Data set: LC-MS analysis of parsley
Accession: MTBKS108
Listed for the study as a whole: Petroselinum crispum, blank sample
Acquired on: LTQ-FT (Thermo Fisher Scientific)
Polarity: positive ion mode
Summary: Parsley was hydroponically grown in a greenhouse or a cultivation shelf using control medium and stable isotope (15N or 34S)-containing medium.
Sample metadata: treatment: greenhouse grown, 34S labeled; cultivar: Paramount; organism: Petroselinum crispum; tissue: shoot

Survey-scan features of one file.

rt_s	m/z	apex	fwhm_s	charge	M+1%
6057	721.4517	1.2e5	16	1	42
6057	559.4003	5.4e4	16	-	-
6057	664.4585	3.0e4	77	-	-
6059	905.4565	1.7e5	12	1	55
6059	866.5487	1.6e5	46	-	-
6059	518.3437	3.1e4	27	-	-
6059	682.4918	2.0e4	25	-	-
6059	1094.8517	1.8e4	14	-	-
6059	812.5718	1.6e4	10	-	-
6061	889.4709	4.0e4	10	-	-
6061	424.3069	3.6e4	12	-	-
6061	595.2893	3.3e4	16	-	-
6061	716.4414	2.4e4	54	-	-
6061	764.5361	2.0e4	22	-	-
6061	407.2798	2.0e4	12	-	-
6063	772.4863	3.9e4	28	-	-
6065	580.3294	1.2e5	14	1	35
6065	968.5967	4.8e4	22	-	-
6065	552.3343	3.0e4	12	-	-
6065	718.4940	2.8e4	12	-	-
6065	728.5356	2.1e4	11	-	-
6065	601.2578	1.9e4	16	-	-
6067	583.4160	6.3e4	13	1	42
6067	635.4333	2.5e4	9	-	-
6067	717.5098	1.7e4	16	-	-
6071	516.3298	1.5e4	39	-	-
6073	823.4736	1.2e5	11	1	49
6073	845.4492	8.7e4	11	1	44
6073	501.3013	3.5e4	11	-	-
6073	708.5122	2.7e4	54	-	-
6073	837.5716	1.6e4	21	-	-
6075	355.2275	4.7e4	14	-	-
6075	466.2613	3.8e4	14	-	-
6075	480.2768	2.9e4	12	-	-
6075	473.1743	2.8e4	12	-	-
6075	969.5994	2.6e4	20	-	-
6075	932.5893	2.3e4	47	-	-
6075	459.3268	2.2e4	12	-	-
6075	301.1068	1.8e4	10	-	-
6075	538.3518	1.6e4	13	-	-
6077	280.2637	6.9e4	15	-	-
6079	878.5508	3.6e4	15	-	-
6079	551.5074	2.3e4	44	-	-
6079	735.5338	2.2e4	23	-	-
6081	632.4029	2.6e4	17	-	-
6081	892.5646	1.9e4	17	-	-
6081	916.6283	1.6e4	19	-	-
6084	569.5145	7.0e4	50	1	42
6084	915.6104	4.0e4	43	-	-
6084	731.5685	3.0e4	61	-	-
6084	271.1883	2.2e4	69	-	-
6084	246.2219	1.8e4	14	-	-
6084	789.2698	1.6e4	15	-	-
6086	205.1952	1.7e5	19	1	17
6086	801.4234	1.6e5	14	1	58
6086	810.4886	7.0e4	11	1	56
6086	689.3959	5.6e4	11	-	-
6086	880.5391	3.8e4	18	-	-
6086	866.5141	3.3e4	11	-	-
6088	931.5788	3.9e4	42	-	-
6090	375.2686	1.5e5	17	-	-
6090	705.5798	2.1e4	13	-	-
6090	434.2835	1.9e4	14	-	-
6090	565.1508	1.5e4	28	-	-
6092	815.4364	7.1e4	10	-	-
6092	283.2058	1.9e4	17	-	-
6092	702.2197	1.7e4	41	-	-
6092	436.2560	1.6e4	18	-	-
6098	583.4411	1.9e5	15	1	35
6098	600.4157	1.9e5	23	-	-
6098	601.4239	1.5e5	22	1	38
6098	801.4586	8.8e4	7	-	-
6098	785.4865	5.8e4	12	-	-
6098	422.2921	4.1e4	15	-	-
6098	505.3320	4.1e4	22	-	-
6098	702.2106	1.6e4	37	-	-
6100	336.3263	1.7e5	18	1	23
6100	766.4641	1.6e5	15	1	51
6100	599.4105	1.5e5	56	-	-
6100	645.3706	1.5e5	15	1	36
6100	822.4899	7.9e4	13	1	60
6100	267.2109	6.6e4	21	-	-
6100	573.3305	2.9e4	9	-	-
6100	752.6609	2.6e4	13	-	-
6100	752.2229	1.9e4	9	-	-
6100	752.7711	1.7e4	9	-	-
6102	550.3192	9.1e4	18	1	47
6102	836.4986	7.0e4	13	1	70
6102	581.4021	1.5e4	19	-	-
6104	666.6045	1.3e5	19	1	49
6104	203.1795	1.3e5	16	-	-
6104	1068.8433	7.7e4	39	1	72
6104	262.2168	5.3e4	16	-	-
6104	705.5691	5.0e4	16	-	-
6104	313.2739	4.8e4	28	-	-
6104	303.2322	4.5e4	13	-	-
6104	639.5589	2.6e4	24	-	-
6104	221.1904	2.5e4	16	-	-
6104	339.2893	2.4e4	16	-	-
6104	1094.8387	1.8e4	27	-	-
6108	680.4821	1.9e5	83	1	50
6108	643.5884	1.3e5	19	1	49
6108	595.5307	1.2e5	39	1	48
6108	663.4565	1.1e5	89	-	-
6108	577.5204	3.1e4	27	-	-
6108	937.8700	2.7e4	20	1	72
6108	372.3288	2.3e4	18	-	-
6108	1094.8565	1.9e4	16	-	-
6108	504.3157	1.9e4	29	-	-
6111	778.4618	1.0e5	15	1	58
6111	938.6653	8.9e4	44	1	29
6111	751.5087	3.3e4	13	-	-
6111	577.5259	2.8e4	18	-	-
6111	503.3175	2.5e4	56	-	-
6114	736.4554	1.5e5	12	1	46
6114	792.4798	9.8e4	15	1	52
6114	580.3297	9.7e4	15	1	36
6114	451.2857	2.9e4	14	-	-
6114	708.1847	2.6e4	12	-	-
6114	619.3513	2.6e4	12	-	-
6114	530.3039	1.8e4	18	-	-
6114	708.7919	1.8e4	12	-	-
6116	824.5543	9.4e4	24	1	59
6116	405.2063	5.1e4	15	-	-
6116	840.4825	2.1e4	22	-	-
6120	957.5961	4.9e4	49	-	-
6122	941.6202	5.8e4	67	1	61
6122	826.5736	3.7e4	17	-	-
6126	1088.6347	4.5e4	20	1	78
6126	706.4100	3.8e4	14	-	-
6129	748.4544	1.4e5	11	1	56
6129	734.4386	1.2e5	14	1	56
6129	672.3473	4.5e4	11	-	-
6129	485.2776	4.3e4	11	-	-
6129	664.1940	3.6e4	14	3	173
6129	717.4240	3.5e4	14	-	-
6129	664.1061	2.9e4	11	-	-
6129	664.1505	2.7e4	14	-	-
6129	727.4787	2.1e4	20	-	-
6129	664.7252	1.8e4	11	-	-
6129	664.0217	1.6e4	11	-	-
6131	694.4958	7.2e4	55	-	-
6131	702.4775	6.3e4	14	-	-
6131	653.5685	2.0e4	33	-	-
6134	393.2809	2.9e4	11	-	-
6134	682.4875	2.5e4	30	-	-
6137	783.4674	1.3e5	10	1	44
6137	744.5071	1.1e5	33	1	62
6137	799.4434	8.6e4	10	-	-
6137	505.3322	4.9e4	24	-	-
6140	792.5309	2.5e4	11	-	-
6140	651.1517	2.3e4	29	-	-
6140	773.3802	1.9e4	13	-	-
6140	736.5499	1.9e4	41	-	-
6142	531.3029	6.6e4	16	-	-
6142	673.3965	4.7e4	13	-	-
6142	441.2518	4.7e4	13	-	-
6142	753.4499	4.2e4	16	-	-
6142	620.5876	4.1e4	13	-	-
6142	662.3829	3.7e4	10	-	-
6142	124.0769	3.3e4	16	-	-
6142	620.0872	3.2e4	13	-	-
6142	620.6269	2.5e4	23	-	-
6142	620.0508	2.4e4	13	-	-
6142	619.9378	2.2e4	10	-	-
6142	619.8632	2.0e4	10	-	-
6142	619.9018	1.6e4	13	-	-
6144	663.4506	6.3e4	37	-	-
6144	620.6602	3.5e4	10	-	-
6144	620.0127	2.2e4	13	-	-
6144	621.1826	2.2e4	10	3	135
6144	617.5351	1.7e4	13	-	-
6147	764.5355	4.3e4	70	-	-
6147	750.5250	4.2e4	40	-	-
6147	1030.6188	4.1e4	10	-	-
6150	681.4865	7.6e4	17	-	-
6150	619.4280	6.4e4	19	-	-
6150	763.5205	4.4e4	63	-	-
6150	751.5300	3.8e4	52	-	-
6153	708.4251	1.5e5	15	1	44
6153	866.5447	1.5e5	28	-	-
6153	401.2846	9.0e4	15	-	-
6153	644.5960	2.3e4	40	-	-
6153	577.5340	2.1e4	16	-	-
6156	487.2762	1.1e5	16	-	-
6156	559.3159	1.0e5	19	-	-
6156	629.3702	7.2e4	16	-	-
6156	729.3524	4.4e4	19	-	-
6156	576.1223	3.0e4	12	2	80
6156	576.5524	2.2e4	16	-	-
6159	632.4056	8.2e4	12	1	60
6159	577.2601	5.5e4	16	-	-
6162	607.2571	1.6e5	16	1	45
6162	986.6022	4.4e4	16	-	-
6162	750.5150	2.8e4	29	-	-
6165	352.3216	1.2e5	16	-	-
6165	867.5464	7.4e4	28	-	-
6165	733.4517	6.7e4	13	-	-
6165	749.4263	4.9e4	10	-	-
6165	782.5741	3.2e4	49	-	-
